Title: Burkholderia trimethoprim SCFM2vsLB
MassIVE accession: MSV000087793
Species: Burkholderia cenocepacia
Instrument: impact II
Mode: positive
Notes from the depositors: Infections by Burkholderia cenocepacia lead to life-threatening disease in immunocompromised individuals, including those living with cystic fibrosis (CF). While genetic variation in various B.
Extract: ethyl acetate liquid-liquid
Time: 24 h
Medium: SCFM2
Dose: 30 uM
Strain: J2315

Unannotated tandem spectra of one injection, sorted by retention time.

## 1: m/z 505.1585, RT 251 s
(123.067, 10.6) (215.019, 11.7) (261.098, 4.6) (291.146, 100.0)

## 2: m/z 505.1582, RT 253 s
(123.067, 11.8) (215.021, 14.2) (261.098, 4.6) (291.146, 100.0)

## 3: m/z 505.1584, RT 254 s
(123.067, 12.7) (181.032, 10.1) (215.020, 16.0) (261.098, 4.6) (291.146, 100.0)

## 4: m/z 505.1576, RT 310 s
(123.066, 10.5) (167.017, 3.7) (181.031, 6.0) (215.020, 13.2) (261.099, 6.4) (291.146, 100.0)

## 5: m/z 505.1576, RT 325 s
(123.067, 10.4) (167.016, 3.6) (181.032, 6.6) (215.020, 12.2) (245.104, 2.8) (291.146, 100.0) (503.157, 7.4) (505.158, 10.9)

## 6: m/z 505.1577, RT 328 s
(123.067, 12.6) (167.016, 5.3) (181.032, 8.1) (215.020, 13.1) (245.105, 3.3) (261.099, 5.2) (291.145, 100.0) (505.156, 9.1)

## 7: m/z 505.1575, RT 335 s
(123.066, 11.6) (167.017, 4.7) (181.032, 7.2) (215.020, 13.8) (230.116, 2.9) (264.013, 5.3) (291.145, 100.0) (505.157, 10.6)

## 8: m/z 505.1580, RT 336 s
(123.067, 13.5) (167.016, 5.7) (181.032, 8.4) (215.020, 14.6) (230.116, 3.8) (261.099, 5.5) (264.012, 8.2) (275.115, 4.0) (291.145, 100.0)

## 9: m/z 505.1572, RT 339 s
(123.066, 12.3) (167.016, 5.0) (181.032, 7.6) (215.020, 14.0) (245.103, 2.8) (261.099, 3.8) (275.115, 3.4) (291.145, 100.0) (505.156, 10.6)

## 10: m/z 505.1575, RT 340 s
(123.067, 12.8) (167.016, 5.4) (181.032, 6.8) (215.020, 14.8) (230.117, 3.6) (261.098, 6.0) (275.114, 4.2) (291.146, 100.0) (505.157, 11.3)

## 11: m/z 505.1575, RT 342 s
(123.067, 11.0) (167.016, 4.1) (181.032, 8.4) (215.020, 13.3) (245.104, 3.9) (261.099, 4.9) (291.146, 100.0) (505.157, 10.3)

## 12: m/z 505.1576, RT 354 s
(123.066, 11.0) (139.022, 3.4) (167.016, 6.7) (181.032, 7.9) (215.020, 14.7) (230.117, 3.8) (261.098, 6.1) (275.114, 4.0) (291.145, 100.0) (505.157, 15.1)

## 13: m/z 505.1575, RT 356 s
(123.066, 12.7) (167.016, 6.5) (181.031, 7.7) (215.020, 14.6) (230.117, 3.7) (245.104, 2.9) (261.099, 6.2) (275.115, 3.7) (291.145, 100.0) (505.156, 15.3)

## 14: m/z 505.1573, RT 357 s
(123.067, 12.4) (167.017, 6.7) (181.032, 7.1) (215.020, 16.2) (230.116, 3.5) (245.104, 3.4) (261.099, 5.5) (275.114, 3.8) (291.146, 100.0) (505.157, 15.2)

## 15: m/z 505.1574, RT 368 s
(123.067, 11.4) (139.021, 3.5) (167.016, 5.4) (181.032, 7.4) (215.020, 14.8) (230.116, 4.5) (261.098, 5.2) (275.114, 4.8) (291.145, 100.0) (505.156, 13.7)

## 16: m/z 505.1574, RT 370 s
(123.067, 11.2) (139.021, 2.9) (167.016, 4.5) (181.032, 8.3) (215.020, 13.9) (230.117, 3.7) (261.099, 5.2) (275.115, 3.5) (291.146, 100.0) (505.157, 10.2)

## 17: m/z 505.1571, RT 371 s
(123.067, 11.2) (167.017, 3.7) (181.032, 7.5) (215.020, 13.3) (230.117, 3.1) (245.103, 2.8) (261.099, 4.6) (275.114, 3.5) (291.146, 100.0) (505.157, 7.3)

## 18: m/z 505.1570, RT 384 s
(123.066, 9.2) (181.032, 7.8) (215.020, 11.4) (230.117, 3.6) (245.104, 3.2) (261.098, 4.9) (275.115, 3.7) (291.145, 100.0) (292.148, 14.4) (505.157, 6.6)

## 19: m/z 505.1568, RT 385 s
(123.066, 9.9) (181.032, 7.6) (215.019, 12.1) (230.116, 3.5) (245.104, 3.0) (261.098, 4.6) (275.114, 3.4) (291.145, 100.0) (292.148, 14.4) (505.156, 6.0)

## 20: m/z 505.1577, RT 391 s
(123.066, 9.7) (167.016, 2.5) (181.032, 8.6) (215.019, 14.3) (230.116, 4.2) (261.098, 5.0) (275.114, 3.7) (291.145, 100.0) (292.148, 18.8) (505.156, 9.4)

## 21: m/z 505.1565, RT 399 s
(123.066, 10.7) (139.021, 2.3) (181.032, 8.2) (215.019, 14.0) (230.116, 3.9) (261.099, 5.3) (275.114, 3.9) (291.145, 100.0) (503.141, 6.8) (505.155, 7.9)

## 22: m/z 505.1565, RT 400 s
(123.067, 11.7) (167.016, 2.6) (181.032, 8.9) (215.020, 13.5) (230.117, 3.9) (261.099, 4.9) (291.146, 100.0) (503.141, 8.9) (505.156, 9.5)

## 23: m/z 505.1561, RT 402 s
(123.067, 10.2) (181.032, 9.3) (215.020, 13.0) (230.117, 4.3) (245.104, 3.8) (261.099, 5.8) (291.145, 100.0) (317.053, 6.3) (503.142, 19.6) (505.154, 12.6)

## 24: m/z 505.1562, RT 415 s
(123.066, 12.1) (167.016, 3.6) (181.031, 12.1) (215.020, 18.4) (261.099, 6.3) (291.146, 100.0) (503.142, 13.0) (505.157, 27.1)

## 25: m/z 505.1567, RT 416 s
(123.066, 12.0) (167.017, 3.4) (181.031, 11.1) (215.020, 15.5) (230.116, 4.4) (261.099, 6.0) (291.145, 100.0) (503.140, 8.2) (505.155, 23.8)

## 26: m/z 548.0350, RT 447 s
(88.022, 5.7) (134.027, 9.8) (199.025, 32.5) (211.996, 12.5) (227.019, 24.1) (261.007, 42.2) (291.145, 100.0) (363.040, 9.9) (367.012, 2.7) (474.137, 8.6)

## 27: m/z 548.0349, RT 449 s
(123.066, 6.6) (134.027, 2.0) (171.030, 1.9) (199.025, 29.2) (211.996, 11.8) (227.020, 24.1) (230.116, 1.9) (245.984, 9.8) (261.008, 41.9) (291.145, 100.0)

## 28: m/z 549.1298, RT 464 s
(88.020, 4.7) (199.025, 12.4) (291.145, 26.6) (469.102, 8.3) (501.071, 12.5) (549.128, 100.0)

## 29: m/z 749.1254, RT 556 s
(244.976, 4.8) (291.145, 100.0) (363.989, 8.2) (410.984, 7.5) (458.990, 10.6) (749.125, 28.5)

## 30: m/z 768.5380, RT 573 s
(376.260, 38.9) (393.286, 13.5) (398.242, 100.0) (582.859, 1.9)

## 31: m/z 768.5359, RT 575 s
(376.260, 39.6) (393.286, 13.9) (395.234, 5.4) (398.241, 100.0) (404.239, 3.5) (582.858, 3.9)

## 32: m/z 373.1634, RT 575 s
(119.048, 7.8) (125.071, 15.2) (191.119, 8.3) (209.129, 86.5) (218.129, 44.3) (292.202, 100.0) (302.187, 82.0)

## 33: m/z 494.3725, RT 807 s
(85.101, 3.7) (112.028, 100.0) (121.033, 9.8) (224.136, 30.1) (281.180, 8.3) (336.242, 66.3) (494.371, 14.7)

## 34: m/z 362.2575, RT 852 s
(83.085, 16.1) (95.085, 18.3) (112.028, 94.7) (131.001, 97.2) (223.049, 31.8) (237.144, 18.7) (307.195, 82.3) (325.206, 72.4) (362.258, 100.0)

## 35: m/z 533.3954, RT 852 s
(95.085, 6.2) (112.028, 30.9) (131.001, 9.1) (209.113, 4.4) (223.049, 19.5) (237.144, 11.4) (307.195, 31.8) (325.207, 27.7) (362.258, 100.0) (533.396, 32.6)

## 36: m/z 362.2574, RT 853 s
(81.069, 17.7) (95.085, 15.7) (112.028, 96.6) (131.001, 85.2) (223.049, 21.5) (251.238, 20.4) (307.194, 86.1) (325.205, 81.0) (362.258, 100.0)

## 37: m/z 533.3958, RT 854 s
(83.086, 6.2) (112.028, 42.6) (131.002, 12.7) (200.125, 5.7) (223.049, 17.6) (237.143, 16.3) (307.195, 34.0) (325.205, 30.8) (362.258, 100.0) (533.395, 39.0)

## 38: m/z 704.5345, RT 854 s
(112.028, 1.2) (216.119, 1.1) (237.143, 12.0) (307.194, 2.9) (325.205, 2.2) (341.235, 1.1) (362.258, 32.0) (365.266, 100.0) (381.232, 2.1) (533.395, 23.5)

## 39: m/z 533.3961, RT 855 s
(83.085, 4.4) (97.100, 4.4) (112.028, 43.7) (131.001, 13.1) (223.049, 17.1) (237.142, 13.7) (307.194, 29.7) (325.206, 22.2) (362.258, 100.0) (533.397, 28.8)

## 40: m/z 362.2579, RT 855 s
(83.085, 18.4) (112.028, 100.0) (131.001, 72.4) (223.048, 22.3) (307.194, 83.5) (325.206, 67.6) (362.258, 93.6)

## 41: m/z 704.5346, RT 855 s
(112.028, 1.3) (237.143, 9.6) (307.194, 2.9) (325.205, 2.2) (362.258, 31.3) (365.266, 100.0) (381.232, 1.9) (533.396, 22.0)

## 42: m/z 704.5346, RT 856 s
(112.028, 1.4) (237.144, 10.0) (325.205, 2.3) (362.259, 24.5) (365.266, 100.0) (533.395, 24.0)

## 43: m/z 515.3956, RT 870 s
(85.100, 3.2) (112.028, 100.0) (223.049, 31.7) (231.143, 31.9) (295.195, 9.1) (350.257, 78.4) (515.395, 21.9)

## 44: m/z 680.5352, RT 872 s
(112.028, 9.9) (231.144, 31.0) (350.258, 30.8) (353.266, 100.0) (515.396, 23.4)

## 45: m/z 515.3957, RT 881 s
(71.085, 3.2) (95.085, 6.4) (112.028, 27.1) (131.002, 15.1) (231.143, 33.3) (295.195, 20.8) (313.205, 12.4) (350.258, 100.0) (387.241, 18.6) (515.396, 40.4)

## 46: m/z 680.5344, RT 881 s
(231.143, 9.2) (313.274, 1.1) (350.258, 53.2) (352.255, 1.2) (353.266, 100.0) (359.264, 1.3) (387.242, 2.0) (515.396, 23.6)

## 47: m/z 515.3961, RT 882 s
(112.028, 28.4) (131.001, 13.8) (223.049, 26.5) (231.143, 39.1) (295.195, 19.5) (313.205, 15.8) (331.216, 7.6) (350.258, 100.0) (387.241, 20.3) (515.395, 35.6)

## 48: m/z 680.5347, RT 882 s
(231.143, 8.6) (313.275, 1.2) (350.258, 55.1) (353.266, 100.0) (354.270, 14.3) (359.264, 1.3) (387.242, 2.0) (515.396, 22.6)

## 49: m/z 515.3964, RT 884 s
(112.028, 32.7) (131.001, 17.9) (223.049, 30.9) (231.143, 54.9) (295.195, 22.5) (313.205, 18.7) (331.216, 11.0) (350.258, 100.0) (387.242, 23.2) (515.396, 37.2)

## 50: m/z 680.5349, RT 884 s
(231.143, 10.0) (240.148, 1.1) (313.274, 1.2) (350.258, 59.2) (353.266, 100.0) (387.241, 2.2) (515.395, 24.4)

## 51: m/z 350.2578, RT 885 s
(95.085, 10.2) (112.027, 38.4) (131.001, 100.0) (295.196, 51.0) (350.258, 70.1)

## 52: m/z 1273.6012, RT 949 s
(581.244, 14.5) (637.307, 100.0) (638.310, 33.7) (639.313, 6.5) (1273.606, 30.7)

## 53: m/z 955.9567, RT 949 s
(393.087, 1.4) (525.182, 2.9) (581.244, 32.1) (637.306, 100.0)

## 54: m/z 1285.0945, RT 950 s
(581.243, 10.0) (637.307, 100.0) (654.337, 1.7) (659.289, 59.8) (966.945, 7.0) (1273.605, 31.1) (1285.098, 15.4)

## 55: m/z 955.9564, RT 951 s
(525.181, 2.5) (581.244, 31.2) (637.306, 100.0)

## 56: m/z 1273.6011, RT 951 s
(581.244, 13.8) (637.307, 100.0) (638.310, 33.2) (1273.605, 32.1)

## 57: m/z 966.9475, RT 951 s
(581.243, 37.2) (637.306, 100.0) (654.333, 4.5) (659.288, 77.1) (966.947, 59.5)

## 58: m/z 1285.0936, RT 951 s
(581.244, 10.5) (637.307, 100.0) (659.289, 65.2) (966.446, 7.8) (1273.604, 33.6) (1285.096, 18.6)

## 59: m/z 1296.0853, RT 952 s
(637.306, 5.4) (659.289, 100.0) (659.790, 4.2) (660.292, 36.3) (661.295, 7.0) (677.298, 1.3) (975.456, 1.4) (977.937, 12.3) (1293.587, 3.6) (1294.100, 2.2)

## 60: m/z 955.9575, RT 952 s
(525.182, 2.8) (581.244, 30.0) (637.305, 100.0)
